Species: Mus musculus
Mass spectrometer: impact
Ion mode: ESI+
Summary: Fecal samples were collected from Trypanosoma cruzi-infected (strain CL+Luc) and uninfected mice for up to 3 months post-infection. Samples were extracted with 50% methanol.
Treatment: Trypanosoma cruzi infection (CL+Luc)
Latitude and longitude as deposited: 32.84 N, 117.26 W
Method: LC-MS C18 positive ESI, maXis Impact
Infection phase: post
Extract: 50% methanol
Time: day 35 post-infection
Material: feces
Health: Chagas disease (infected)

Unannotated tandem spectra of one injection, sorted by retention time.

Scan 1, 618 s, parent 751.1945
[87.048,0.869]  [115.080,0.804]  [117.094,1.000]  [175.137,0.648]  [177.118,0.664]  [403.250,0.755]  [410.259,0.627]  [439.280,0.635]  [461.292,0.620]  [672.789,0.612]  [702.140,0.874]  [702.477,0.697]  [702.804,0.655]  [749.521,0.900]

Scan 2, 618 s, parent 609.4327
[108.090,0.416]  [117.094,0.578]  [157.125,0.339]  [175.135,0.388]  [389.253,0.621]  [409.268,0.497]  [438.287,0.510]  [447.295,1.000]  [505.336,0.753]  [563.378,0.526]

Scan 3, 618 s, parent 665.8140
[117.095,0.803]  [175.136,0.648]  [388.242,0.743]  [389.251,0.819]  [405.246,0.589]  [409.267,0.607]  [417.267,0.704]  [438.288,0.677]  [446.287,1.000]  [446.788,0.542]  [447.293,0.922]  [475.309,0.688]  [504.329,0.595]  [505.334,0.624]

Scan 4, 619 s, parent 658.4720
[87.048,0.476]  [108.089,0.782]  [115.079,0.431]  [117.095,1.000]  [157.125,0.593]  [175.136,0.998]  [233.177,0.594]  [389.251,0.576]  [424.275,0.425]  [447.292,0.682]  [505.334,0.703]  [563.372,0.428]  [621.417,0.504]  [651.429,0.405]

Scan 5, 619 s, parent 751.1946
[99.084,0.572]  [117.095,1.000]  [157.125,0.658]  [175.135,0.823]  [389.250,0.585]  [410.256,0.562]  [419.260,0.739]  [447.288,0.747]  [461.292,0.579]  [673.122,0.607]  [697.135,0.607]  [736.166,0.697]  [736.498,0.796]  [749.524,0.814]

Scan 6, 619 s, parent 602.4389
[117.094,0.610]  [175.137,0.400]  [351.227,0.434]  [380.249,0.645]  [389.251,0.749]  [409.268,0.860]  [409.770,0.428]  [438.289,0.812]  [447.295,1.000]  [467.312,0.696]  [467.812,0.362]  [496.329,0.525]  [505.336,0.494]  [563.375,0.371]

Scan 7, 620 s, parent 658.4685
[87.048,0.467]  [108.090,0.628]  [115.078,0.409]  [117.095,1.000]  [157.126,0.463]  [175.135,0.828]  [233.176,0.433]  [389.251,0.766]  [419.263,0.400]  [447.294,0.582]  [505.335,0.695]  [563.379,0.647]  [593.387,0.358]  [621.418,0.502]

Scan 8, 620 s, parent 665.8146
[117.094,0.896]  [175.135,0.508]  [380.248,0.544]  [388.243,0.575]  [389.251,0.845]  [409.268,0.743]  [417.266,0.637]  [438.288,0.548]  [446.286,1.000]  [447.293,0.967]  [467.309,0.625]  [475.304,0.770]  [504.329,0.795]  [505.336,0.581]

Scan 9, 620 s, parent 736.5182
[99.084,0.773]  [115.079,0.797]  [117.095,0.966]  [133.089,0.732]  [175.137,1.000]  [389.250,0.691]  [395.251,0.602]  [419.263,0.610]  [439.280,0.582]  [446.284,0.623]  [447.292,0.608]  [453.292,0.613]  [468.303,0.637]  [651.421,0.628]

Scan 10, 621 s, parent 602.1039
[117.095,0.632]  [313.200,0.369]  [331.211,0.431]  [351.228,0.388]  [371.242,0.400]  [380.247,0.658]  [389.252,0.859]  [409.268,1.000]  [438.290,0.802]  [438.791,0.385]  [447.293,0.897]  [467.311,0.690]  [496.329,0.497]  [505.335,0.427]

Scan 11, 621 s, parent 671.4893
[117.095,0.393]  [175.136,0.255]  [389.252,0.338]  [409.269,0.274]  [446.287,0.303]  [447.295,0.496]  [504.327,0.248]  [505.334,0.521]  [563.378,0.330]  [621.418,0.393]  [667.776,0.452]  [668.113,1.000]  [668.451,0.855]  [668.780,0.362]

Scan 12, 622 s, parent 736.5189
[99.084,0.565]  [115.079,0.690]  [117.094,1.000]  [157.125,0.485]  [175.137,0.564]  [389.250,0.586]  [446.286,0.421]  [447.291,0.658]  [483.308,0.446]  [721.483,0.468]  [721.821,0.543]

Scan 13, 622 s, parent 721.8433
[99.083,0.577]  [117.095,0.548]  [133.089,0.452]  [157.127,0.579]  [175.136,1.000]  [233.178,0.505]  [417.264,0.509]  [453.295,0.450]  [673.125,0.597]  [673.452,0.487]  [709.476,0.453]  [718.978,0.518]  [719.221,0.793]  [719.469,0.551]

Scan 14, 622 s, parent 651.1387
[117.094,0.691]  [389.252,0.593]  [395.255,0.582]  [409.269,0.681]  [419.263,0.545]  [424.275,0.849]  [438.287,0.573]  [447.294,0.747]  [453.293,0.663]  [467.312,0.557]  [482.316,0.822]  [505.335,0.500]  [511.337,0.523]  [649.424,1.000]

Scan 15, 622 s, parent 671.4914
[117.094,0.159]  [313.204,0.141]  [388.248,0.159]  [389.248,0.167]  [417.263,0.135]  [446.287,0.130]  [447.293,0.220]  [505.335,0.188]  [563.378,0.170]  [621.419,0.205]  [667.779,0.372]  [668.115,1.000]  [668.448,0.765]  [668.786,0.314]

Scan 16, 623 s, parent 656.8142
[117.094,0.482]  [175.136,0.591]  [389.251,0.612]  [424.273,0.647]  [447.294,1.000]  [453.295,0.581]  [482.315,0.491]  [505.333,0.958]  [563.375,0.554]  [593.385,0.405]  [621.418,0.572]  [651.423,0.646]  [653.436,0.643]  [653.776,0.707]

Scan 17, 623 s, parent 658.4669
[117.093,1.000]  [175.136,0.599]  [361.221,0.638]  [389.251,0.797]  [419.264,0.649]  [438.288,0.639]  [447.294,0.848]  [453.294,0.766]  [482.315,0.608]  [505.338,0.833]  [563.376,0.933]  [621.419,0.875]

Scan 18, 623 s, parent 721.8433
[117.094,1.000]  [157.126,0.780]  [175.134,0.529]  [389.251,0.615]  [432.275,0.550]  [433.275,0.521]  [446.287,0.554]  [447.294,0.791]  [453.298,0.613]  [505.330,0.737]  [563.377,0.560]  [679.453,0.548]  [719.222,0.533]  [719.481,0.788]

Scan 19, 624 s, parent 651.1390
[117.094,0.795]  [157.125,0.458]  [380.247,0.707]  [389.253,0.531]  [395.253,0.790]  [409.269,0.598]  [419.263,0.655]  [424.274,0.882]  [438.290,0.557]  [447.294,0.616]  [453.296,1.000]  [482.312,0.705]  [511.337,0.527]  [649.427,0.851]

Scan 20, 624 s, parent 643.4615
[99.084,0.505]  [108.090,1.000]  [115.080,0.434]  [117.094,0.903]  [137.111,0.457]  [157.126,0.525]  [175.137,0.712]  [233.178,0.473]  [389.253,0.805]  [431.285,0.489]  [433.274,0.490]  [447.295,0.662]  [505.337,0.781]  [563.378,0.620]

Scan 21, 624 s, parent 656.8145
[117.094,0.795]  [175.136,0.573]  [380.245,0.573]  [389.256,0.681]  [419.262,0.573]  [424.276,0.784]  [447.294,1.000]  [453.294,0.646]  [482.315,0.518]  [505.333,0.519]  [563.377,0.724]  [621.417,0.749]  [651.432,0.605]  [653.775,0.572]

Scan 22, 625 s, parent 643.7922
[87.048,0.499]  [108.090,0.649]  [115.079,0.518]  [117.094,0.778]  [175.136,0.759]  [389.254,0.904]  [402.264,0.430]  [431.280,0.450]  [433.278,0.548]  [447.295,1.000]  [505.335,0.755]  [563.378,0.862]  [607.404,0.456]  [621.416,0.622]

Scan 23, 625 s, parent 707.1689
[99.084,0.521]  [115.079,0.709]  [117.095,1.000]  [157.126,0.774]  [175.136,0.699]  [389.253,0.524]  [417.264,0.444]  [419.260,0.487]  [447.297,0.522]  [505.335,0.443]  [563.379,0.561]  [621.419,0.518]  [704.453,0.526]  [705.497,0.490]

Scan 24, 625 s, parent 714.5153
[117.095,0.340]  [374.230,0.351]  [380.249,0.328]  [403.253,0.354]  [432.273,0.413]  [447.294,0.453]  [461.291,0.401]  [490.315,0.393]  [519.335,0.373]  [548.358,0.359]  [658.116,1.000]  [658.451,0.775]  [658.785,0.395]  [692.472,0.441]

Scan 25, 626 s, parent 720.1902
[117.094,0.125]  [157.126,0.100]  [175.137,0.133]  [447.294,0.151]  [467.314,0.097]  [519.334,0.116]  [621.414,0.108]  [667.431,0.098]  [679.461,0.104]  [716.478,0.882]  [716.813,1.000]  [717.147,0.755]  [717.487,0.372]  [717.817,0.129]

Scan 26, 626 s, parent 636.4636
[117.094,0.612]  [375.237,0.553]  [380.248,0.531]  [389.253,0.911]  [402.262,0.587]  [409.270,0.572]  [431.280,0.922]  [433.279,0.740]  [438.290,0.602]  [447.295,1.000]  [460.302,0.918]  [460.804,0.542]  [467.313,0.570]  [505.337,0.514]

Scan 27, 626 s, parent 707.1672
[99.085,0.847]  [117.094,1.000]  [175.136,0.918]  [389.255,0.686]  [409.268,0.784]  [447.291,0.905]  [453.297,0.600]  [468.304,0.674]  [497.322,0.628]  [505.334,0.750]  [555.363,0.650]  [563.373,0.760]  [621.416,0.767]  [679.460,0.748]

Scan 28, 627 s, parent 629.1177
[108.090,0.427]  [117.094,0.480]  [137.111,0.231]  [157.125,0.239]  [175.136,0.316]  [331.211,0.257]  [380.249,0.239]  [389.254,0.396]  [447.294,0.387]  [467.311,0.224]  [505.336,0.394]  [563.372,0.307]  [621.421,0.219]  [627.413,1.000]

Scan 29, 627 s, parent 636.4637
[117.094,0.577]  [373.244,0.752]  [375.238,0.674]  [380.247,0.722]  [389.252,0.777]  [402.261,1.000]  [409.270,0.630]  [431.281,0.920]  [433.279,0.698]  [438.289,0.631]  [447.293,0.873]  [460.304,0.725]  [467.312,0.562]  [489.322,0.814]

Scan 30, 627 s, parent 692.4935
[87.049,0.774]  [108.089,0.503]  [117.094,1.000]  [157.126,0.533]  [175.135,0.754]  [233.178,0.651]  [447.293,0.663]  [505.337,0.555]  [563.374,0.588]  [621.428,0.492]  [672.790,0.726]  [673.454,0.568]  [675.196,0.458]  [679.462,0.466]

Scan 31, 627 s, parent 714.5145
[117.095,0.481]  [380.250,0.432]  [403.251,0.661]  [432.271,0.575]  [438.290,0.462]  [447.294,0.425]  [461.290,0.475]  [490.315,0.466]  [519.334,0.484]  [548.355,0.400]  [692.134,0.913]  [692.472,1.000]  [692.803,0.672]  [693.143,0.395]

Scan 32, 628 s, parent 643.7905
[117.094,0.414]  [389.252,0.426]  [409.268,0.385]  [431.282,0.483]  [433.277,0.422]  [447.293,0.698]  [460.302,0.400]  [505.335,0.403]  [563.375,0.408]  [621.418,0.485]  [641.922,0.967]  [642.173,1.000]

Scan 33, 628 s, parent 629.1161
[108.090,0.407]  [117.094,0.658]  [175.136,0.439]  [233.177,0.519]  [380.244,0.372]  [389.252,0.940]  [409.267,0.409]  [438.286,0.438]  [447.292,0.791]  [467.312,0.393]  [505.337,0.867]  [563.377,0.772]  [621.416,0.715]  [627.412,1.000]

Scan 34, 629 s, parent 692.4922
[108.089,0.481]  [115.078,0.539]  [117.094,1.000]  [157.124,0.604]  [175.136,0.774]  [233.177,0.500]  [371.242,0.390]  [389.252,0.730]  [446.283,0.497]  [447.290,0.963]  [505.331,0.581]  [563.383,0.590]  [621.417,0.586]  [679.460,0.476]

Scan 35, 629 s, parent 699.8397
[117.094,0.827]  [381.240,0.733]  [389.249,0.722]  [409.265,0.860]  [410.259,0.931]  [438.290,0.681]  [439.281,1.000]  [447.295,0.774]  [468.302,0.719]  [497.320,0.768]  [526.340,0.823]  [643.434,0.866]  [643.772,0.763]  [697.458,0.738]

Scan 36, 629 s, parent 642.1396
[117.095,0.652]  [175.137,0.690]  [389.251,0.898]  [431.282,0.874]  [433.278,0.900]  [447.293,0.904]  [460.303,0.604]  [505.332,0.776]  [563.379,0.590]  [607.404,0.604]  [621.416,1.000]  [638.925,0.611]  [639.098,0.649]  [639.431,0.623]

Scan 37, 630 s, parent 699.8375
[117.095,1.000]  [389.252,0.656]  [410.258,0.751]  [438.287,0.651]  [439.281,0.992]  [447.295,0.877]  [467.309,0.639]  [468.302,0.652]  [497.323,0.741]  [526.344,0.601]  [555.364,0.699]  [677.458,0.599]  [677.794,0.658]  [697.461,0.757]

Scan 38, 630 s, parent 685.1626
[117.094,0.975]  [175.136,0.652]  [380.248,0.686]  [388.246,0.676]  [389.252,0.826]  [405.246,0.623]  [417.265,0.666]  [417.771,0.614]  [438.290,0.673]  [446.288,0.852]  [446.788,0.614]  [447.295,1.000]  [467.311,0.632]  [475.308,0.940]

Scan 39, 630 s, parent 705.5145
[389.252,0.168]  [409.269,0.152]  [439.281,0.194]  [447.292,0.218]  [468.301,0.156]  [497.320,0.154]  [505.333,0.180]  [563.377,0.208]  [621.421,0.210]  [681.443,0.172]  [701.804,0.649]  [702.137,1.000]  [702.472,0.871]  [702.809,0.319]

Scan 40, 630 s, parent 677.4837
[108.090,0.199]  [117.094,0.265]  [157.126,0.176]  [175.136,0.214]  [233.179,0.184]  [389.253,0.172]  [447.293,0.205]  [505.340,0.187]  [621.413,0.203]  [674.945,0.773]  [675.195,1.000]  [675.446,0.881]  [675.695,0.431]  [675.943,0.188]

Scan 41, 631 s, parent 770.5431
[117.096,0.921]  [133.090,0.612]  [157.125,1.000]  [395.249,0.601]  [439.277,0.486]  [461.290,0.585]  [505.329,0.960]  [692.137,0.814]  [692.472,0.812]  [692.804,0.724]  [721.833,0.516]  [753.501,0.683]  [755.860,0.530]  [767.511,0.812]

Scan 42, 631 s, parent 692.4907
[117.094,0.707]  [175.136,0.752]  [233.177,0.545]  [388.246,0.521]  [389.253,0.992]  [417.265,0.640]  [446.289,0.612]  [447.294,1.000]  [475.308,0.641]  [504.327,0.645]  [505.334,0.798]  [563.379,0.611]  [621.420,0.648]  [679.462,0.919]

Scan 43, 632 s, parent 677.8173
[108.090,0.337]  [115.079,0.244]  [117.095,0.371]  [157.125,0.340]  [175.137,0.433]  [233.178,0.229]  [419.263,0.227]  [447.294,0.471]  [505.337,0.332]  [674.939,0.556]  [675.199,1.000]  [675.447,0.745]  [675.696,0.413]  [675.946,0.257]

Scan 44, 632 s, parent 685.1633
[117.094,0.553]  [380.248,0.515]  [388.246,0.740]  [389.251,0.842]  [409.269,0.874]  [417.267,0.714]  [438.287,0.764]  [446.286,1.000]  [447.292,0.859]  [467.312,0.647]  [475.309,0.861]  [504.329,0.809]  [505.337,0.559]  [563.378,0.497]

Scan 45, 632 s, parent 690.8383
[117.094,0.543]  [175.136,0.482]  [389.252,0.401]  [417.265,0.408]  [438.286,0.369]  [446.285,0.356]  [447.293,0.614]  [505.336,0.471]  [563.376,0.487]  [621.417,0.477]  [687.124,0.510]  [687.463,0.823]  [687.798,1.000]  [688.129,0.524]

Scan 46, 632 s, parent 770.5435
[89.065,0.780]  [99.083,0.935]  [115.078,0.873]  [117.095,0.622]  [175.135,0.966]  [380.249,0.573]  [447.283,0.731]  [505.326,0.783]  [563.366,0.616]  [621.407,0.616]  [692.133,0.802]  [692.474,0.662]  [755.508,0.889]  [755.839,1.000]

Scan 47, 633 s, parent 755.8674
[99.085,0.699]  [117.095,0.905]  [157.126,1.000]  [175.134,0.852]  [417.263,0.484]  [447.292,0.697]  [461.294,0.441]  [468.299,0.444]  [475.306,0.480]  [635.414,0.453]  [677.786,0.637]  [692.473,0.625]  [711.721,0.444]  [752.505,0.441]

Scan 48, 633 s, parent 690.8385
[117.095,0.347]  [175.137,0.280]  [388.245,0.262]  [389.254,0.288]  [446.287,0.443]  [447.290,0.414]  [505.338,0.439]  [563.379,0.291]  [621.419,0.334]  [679.461,0.259]  [687.126,0.458]  [687.463,1.000]  [687.801,0.677]  [688.131,0.417]

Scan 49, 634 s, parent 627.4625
[117.096,0.514]  [313.201,0.320]  [331.213,0.295]  [371.244,0.294]  [380.249,0.294]  [389.253,0.721]  [409.272,0.479]  [438.290,0.585]  [447.293,1.000]  [467.311,0.693]  [496.328,0.347]  [505.337,0.784]  [563.380,0.761]  [621.424,0.624]

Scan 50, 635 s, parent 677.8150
[117.094,0.808]  [389.253,0.773]  [395.255,0.650]  [447.295,0.878]  [482.316,0.577]  [505.337,0.637]  [511.335,0.640]  [563.377,0.652]  [621.421,0.665]  [651.428,0.567]  [674.949,0.770]  [675.195,1.000]  [675.444,0.927]  [675.696,0.560]

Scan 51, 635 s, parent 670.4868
[117.095,0.737]  [361.223,0.637]  [366.232,0.583]  [380.248,0.526]  [395.254,0.978]  [409.268,0.814]  [419.264,0.644]  [424.275,0.995]  [438.290,0.714]  [447.295,0.833]  [453.294,1.000]  [467.312,0.622]  [482.317,0.829]  [511.335,0.548]

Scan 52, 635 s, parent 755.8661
[99.085,0.575]  [115.079,0.684]  [117.094,1.000]  [133.090,0.614]  [157.126,0.763]  [175.137,0.605]  [377.217,0.575]  [447.295,0.765]  [454.284,0.614]  [541.349,0.963]  [607.399,0.691]  [677.798,0.679]  [740.837,0.809]  [741.174,0.800]

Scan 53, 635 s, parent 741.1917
[115.079,0.494]  [117.094,1.000]  [175.136,0.786]  [389.250,0.547]  [417.265,0.513]  [439.283,0.504]  [446.286,0.731]  [482.320,0.534]  [504.329,0.598]  [533.350,0.545]  [692.132,0.553]  [692.471,0.595]  [695.458,0.506]  [737.501,0.699]

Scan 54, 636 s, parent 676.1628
[117.095,0.811]  [389.252,0.681]  [409.269,0.612]  [419.265,0.573]  [424.275,1.000]  [438.291,0.642]  [447.292,0.774]  [482.318,0.625]  [505.337,0.592]  [511.340,0.570]  [563.380,0.845]  [621.419,0.608]  [651.431,0.635]  [673.124,0.650]

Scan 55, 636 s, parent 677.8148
[117.094,0.722]  [389.255,0.588]  [424.276,0.670]  [438.287,0.550]  [447.292,0.688]  [453.294,0.546]  [467.307,0.599]  [482.317,0.609]  [563.374,0.538]  [621.418,0.650]  [651.428,0.543]  [674.941,0.575]  [675.194,1.000]  [675.446,0.791]

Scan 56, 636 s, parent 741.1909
[117.095,0.950]  [157.124,0.696]  [175.134,0.727]  [233.178,0.720]  [409.265,0.768]  [446.285,0.792]  [461.295,0.852]  [468.303,0.781]  [519.334,1.000]  [679.462,0.889]  [726.486,0.685]  [737.498,0.974]  [738.499,0.683]

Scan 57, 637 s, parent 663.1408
[108.089,0.523]  [117.094,1.000]  [157.123,0.537]  [175.135,0.595]  [313.200,0.442]  [331.213,0.460]  [389.252,0.611]  [402.259,0.466]  [431.279,0.472]  [433.278,0.581]  [447.292,0.655]  [505.338,0.591]  [563.383,0.537]  [621.422,0.491]

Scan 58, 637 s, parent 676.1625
[117.094,0.740]  [389.252,0.736]  [409.268,0.672]  [419.261,0.820]  [424.274,1.000]  [438.286,0.898]  [447.292,0.808]  [453.294,0.647]  [482.312,0.697]  [505.334,0.614]  [511.336,0.632]  [563.374,0.584]  [621.419,0.692]  [651.425,0.657]

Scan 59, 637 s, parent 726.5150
[117.095,0.786]  [419.264,0.592]  [424.272,0.775]  [453.295,0.653]  [482.313,0.917]  [505.334,0.707]  [677.457,1.000]  [678.126,0.788]  [707.151,0.621]  [707.485,0.612]  [722.977,0.656]  [723.226,0.622]  [723.486,0.845]  [724.494,0.765]

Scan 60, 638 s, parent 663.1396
[99.085,0.579]  [117.094,0.910]  [380.247,0.569]  [389.253,1.000]  [402.258,0.514]  [409.268,0.574]  [431.280,0.568]  [433.275,0.543]  [438.288,0.506]  [447.292,0.727]  [460.301,0.578]  [505.333,0.572]  [563.375,0.763]  [621.416,0.661]

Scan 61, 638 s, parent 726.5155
[99.084,0.662]  [117.094,1.000]  [175.136,0.905]  [389.252,0.660]  [409.267,0.790]  [410.261,0.840]  [438.291,0.997]  [447.296,0.703]  [677.460,0.813]  [677.788,0.847]  [678.124,0.995]  [706.811,0.676]  [707.149,0.682]  [723.483,0.752]

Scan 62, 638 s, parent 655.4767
[373.240,0.291]  [380.249,0.287]  [402.262,0.378]  [409.268,0.356]  [431.282,0.407]  [433.280,0.337]  [438.287,0.341]  [447.293,0.323]  [460.302,0.369]  [489.321,0.350]  [652.929,0.764]  [653.180,1.000]  [653.434,0.851]  [653.680,0.411]

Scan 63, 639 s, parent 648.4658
[117.095,0.718]  [175.136,0.556]  [380.248,0.460]  [389.253,0.460]  [409.267,0.447]  [438.291,0.538]  [447.292,1.000]  [467.312,0.660]  [505.338,0.767]  [563.378,0.520]  [621.415,0.528]  [628.760,0.659]  [629.095,0.855]  [629.434,0.438]

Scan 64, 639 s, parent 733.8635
[175.137,0.277]  [374.229,0.279]  [409.271,0.297]  [432.269,0.298]  [461.290,0.398]  [490.313,0.353]  [519.334,0.367]  [677.460,0.938]  [677.792,1.000]  [678.127,0.606]  [711.481,0.420]  [711.816,0.643]  [712.149,0.324]  [731.480,0.373]

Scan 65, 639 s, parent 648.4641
[108.089,0.555]  [117.095,0.753]  [175.136,0.683]  [371.243,0.509]  [380.245,0.467]  [389.251,0.940]  [409.267,0.481]  [438.287,0.583]  [447.291,1.000]  [467.313,0.513]  [505.336,0.748]  [563.379,0.685]  [621.419,0.856]  [628.762,0.513]

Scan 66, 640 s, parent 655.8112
[117.094,0.528]  [402.259,0.588]  [409.268,0.839]  [431.281,0.762]  [433.279,0.587]  [438.290,0.717]  [447.293,0.552]  [460.301,0.583]  [467.309,0.599]  [489.322,0.643]  [652.930,0.784]  [653.182,1.000]  [653.429,0.827]  [653.682,0.572]

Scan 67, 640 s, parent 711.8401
[117.096,0.648]  [157.125,0.519]  [409.268,0.548]  [447.289,0.630]  [503.324,0.416]  [505.335,0.497]  [563.375,0.490]  [663.124,0.522]  [663.455,0.451]  [692.139,0.572]  [692.469,1.000]  [692.804,0.415]  [709.481,0.690]  [710.228,0.731]

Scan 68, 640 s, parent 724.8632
[117.094,0.159]  [175.136,0.139]  [391.230,0.144]  [409.265,0.130]  [447.291,0.146]  [467.309,0.139]  [468.302,0.128]  [505.338,0.171]  [621.417,0.135]  [721.150,0.705]  [721.484,1.000]  [721.819,0.778]  [722.153,0.312]  [722.483,0.248]

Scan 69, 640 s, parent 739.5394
[432.270,0.139]  [461.290,0.120]  [467.309,0.136]  [490.316,0.151]  [548.360,0.140]  [563.380,0.128]  [577.378,0.120]  [679.457,0.178]  [735.824,1.000]  [736.156,0.885]  [736.491,0.702]  [736.832,0.315]  [737.161,0.168]  [737.495,0.292]

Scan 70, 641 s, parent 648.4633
[117.094,0.726]  [175.135,0.615]  [331.210,0.405]  [371.243,0.386]  [380.247,0.436]  [389.252,0.714]  [409.269,0.619]  [438.288,0.642]  [447.292,1.000]  [467.311,0.621]  [496.332,0.384]  [505.337,0.808]  [563.375,0.680]  [621.417,0.719]

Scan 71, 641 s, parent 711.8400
[99.084,0.499]  [117.094,1.000]  [175.136,0.715]  [389.250,0.602]  [417.263,0.510]  [446.289,0.448]  [447.296,0.925]  [475.312,0.534]  [504.327,0.506]  [563.374,0.690]  [621.419,0.452]  [663.116,0.717]  [709.481,0.467]  [710.237,0.830]

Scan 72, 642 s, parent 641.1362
[117.094,0.282]  [175.137,0.277]  [380.247,0.528]  [389.251,0.570]  [409.269,0.862]  [438.290,1.000]  [438.791,0.356]  [447.293,0.706]  [467.311,0.537]  [467.812,0.387]  [496.333,0.567]  [496.828,0.294]  [505.336,0.477]  [525.345,0.270]

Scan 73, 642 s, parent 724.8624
[381.238,0.151]  [389.250,0.159]  [409.265,0.167]  [438.285,0.163]  [447.295,0.202]  [468.301,0.149]  [497.323,0.209]  [563.378,0.156]  [679.463,0.153]  [721.147,0.809]  [721.486,1.000]  [721.817,0.750]  [722.152,0.312]  [722.489,0.196]

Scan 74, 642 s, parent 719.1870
[117.094,0.394]  [409.269,0.329]  [410.260,0.417]  [438.289,0.317]  [439.279,0.452]  [468.301,0.452]  [497.321,0.332]  [555.362,0.313]  [662.783,0.945]  [663.119,1.000]  [663.453,0.492]  [696.811,0.297]  [697.137,0.496]  [717.143,0.307]

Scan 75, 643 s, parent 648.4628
[117.094,0.417]  [175.136,0.468]  [313.202,0.413]  [380.247,0.452]  [389.252,0.638]  [409.268,0.598]  [438.290,0.849]  [447.293,1.000]  [467.311,0.592]  [505.335,0.794]  [563.374,0.750]  [621.417,0.675]  [645.678,0.591]  [645.928,0.497]

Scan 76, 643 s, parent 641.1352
[117.094,0.489]  [351.225,0.558]  [371.243,0.396]  [380.248,0.727]  [389.253,0.602]  [409.269,0.959]  [438.290,1.000]  [438.789,0.422]  [447.294,0.846]  [467.310,0.940]  [467.813,0.417]  [496.331,0.658]  [505.334,0.570]  [525.351,0.395]

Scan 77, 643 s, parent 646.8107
[117.094,0.348]  [175.135,0.414]  [380.245,0.394]  [389.252,0.706]  [409.267,0.568]  [438.287,0.625]  [447.293,1.000]  [467.309,0.616]  [496.330,0.553]  [505.334,0.851]  [563.376,0.569]  [621.417,0.693]  [643.436,0.439]  [643.770,0.481]

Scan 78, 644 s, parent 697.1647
[117.096,0.809]  [157.124,0.745]  [175.137,0.691]  [389.254,0.833]  [409.268,0.664]  [447.292,1.000]  [453.293,0.567]  [505.336,0.868]  [563.379,0.597]  [621.416,0.667]  [677.459,0.896]  [677.796,0.595]  [678.133,0.703]  [678.948,0.797]

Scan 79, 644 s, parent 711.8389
[389.252,0.712]  [417.265,0.533]  [438.287,0.627]  [446.283,0.712]  [447.293,1.000]  [463.289,0.547]  [475.306,0.566]  [504.829,0.540]  [505.334,0.536]  [533.351,0.597]  [621.418,0.547]  [679.462,0.576]  [695.456,0.553]  [710.233,0.595]

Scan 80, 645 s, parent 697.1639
[99.083,0.559]  [117.093,0.730]  [175.136,1.000]  [389.250,0.644]  [409.265,0.559]  [424.274,0.640]  [438.287,0.663]  [447.292,0.985]  [453.293,0.642]  [482.314,0.570]  [496.333,0.581]  [648.441,0.585]  [677.793,0.597]  [679.460,0.585]

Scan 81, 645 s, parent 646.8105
[117.093,0.453]  [380.249,0.673]  [389.251,0.983]  [409.266,0.633]  [438.288,0.779]  [438.790,0.449]  [447.293,1.000]  [467.310,0.642]  [496.329,0.498]  [505.333,0.864]  [525.352,0.449]  [563.375,0.827]  [621.418,0.789]  [643.769,0.391]

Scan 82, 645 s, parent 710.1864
[117.095,0.368]  [380.246,0.292]  [409.269,0.291]  [438.288,0.352]  [446.284,0.286]  [447.293,0.309]  [475.309,0.382]  [504.327,0.342]  [505.336,0.344]  [679.457,0.405]  [706.470,0.473]  [706.806,1.000]  [707.143,0.830]  [707.473,0.515]

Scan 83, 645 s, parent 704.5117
[380.247,0.509]  [389.252,0.485]  [405.247,0.445]  [409.267,0.628]  [417.265,0.681]  [438.286,0.500]  [446.289,0.593]  [447.292,0.625]  [467.311,0.476]  [475.306,0.714]  [504.329,0.459]  [648.108,0.927]  [648.442,1.000]  [648.771,0.652]

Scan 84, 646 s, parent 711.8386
[117.095,0.604]  [388.249,0.671]  [389.250,0.750]  [409.270,0.658]  [417.266,0.714]  [446.285,0.902]  [447.293,1.000]  [467.311,0.613]  [475.306,0.798]  [504.327,0.964]  [505.335,0.950]  [533.353,0.677]  [563.377,0.697]  [679.462,0.866]

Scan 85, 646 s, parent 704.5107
[117.095,0.538]  [380.248,0.484]  [388.244,0.521]  [389.251,0.467]  [409.270,0.599]  [417.266,0.921]  [438.293,0.653]  [446.287,0.866]  [447.292,0.585]  [467.311,0.626]  [475.310,0.557]  [504.329,0.637]  [648.447,1.000]  [648.776,0.486]

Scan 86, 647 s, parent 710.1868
[117.095,0.351]  [438.290,0.282]  [446.291,0.355]  [447.291,0.460]  [467.312,0.310]  [475.306,0.320]  [504.331,0.312]  [505.336,0.306]  [621.424,0.293]  [679.457,0.399]  [706.476,0.605]  [706.807,1.000]  [707.143,0.698]  [707.485,0.492]

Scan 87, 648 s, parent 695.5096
[117.094,0.670]  [175.135,0.614]  [233.178,0.623]  [424.275,0.687]  [447.292,0.986]  [482.315,0.751]  [505.333,0.900]  [511.335,0.627]  [535.347,0.624]  [621.417,0.838]  [679.461,0.821]  [692.471,1.000]  [692.799,0.718]  [693.206,0.782]

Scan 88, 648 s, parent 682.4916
[117.094,0.509]  [137.110,0.341]  [175.137,0.373]  [389.250,0.307]  [409.264,0.281]  [447.290,0.411]  [505.335,0.389]  [563.383,0.411]  [678.948,0.922]  [679.199,0.690]  [679.454,1.000]  [680.471,0.544]  [680.712,0.351]  [680.973,0.315]

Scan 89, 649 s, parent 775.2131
[117.094,0.809]  [175.136,0.780]  [367.213,0.433]  [403.254,0.448]  [496.327,0.538]  [548.366,0.396]  [621.416,0.483]  [696.802,0.933]  [697.137,1.000]  [697.477,0.783]  [711.480,0.431]  [711.813,0.569]  [737.501,0.627]  [760.177,0.896]

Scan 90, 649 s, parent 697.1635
[117.094,0.751]  [389.253,0.851]  [409.268,0.924]  [424.275,0.932]  [438.285,0.733]  [447.290,1.000]  [453.295,0.850]  [467.310,0.909]  [482.316,0.688]  [505.336,0.906]  [511.335,0.853]  [563.375,0.700]  [679.461,0.824]

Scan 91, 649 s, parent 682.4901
[87.048,0.397]  [115.078,0.310]  [117.095,0.601]  [157.126,0.391]  [175.135,0.483]  [389.253,0.317]  [447.289,0.568]  [505.338,0.354]  [663.122,0.429]  [678.953,1.000]  [679.198,0.852]  [679.454,0.885]  [680.462,0.457]  [680.718,0.329]
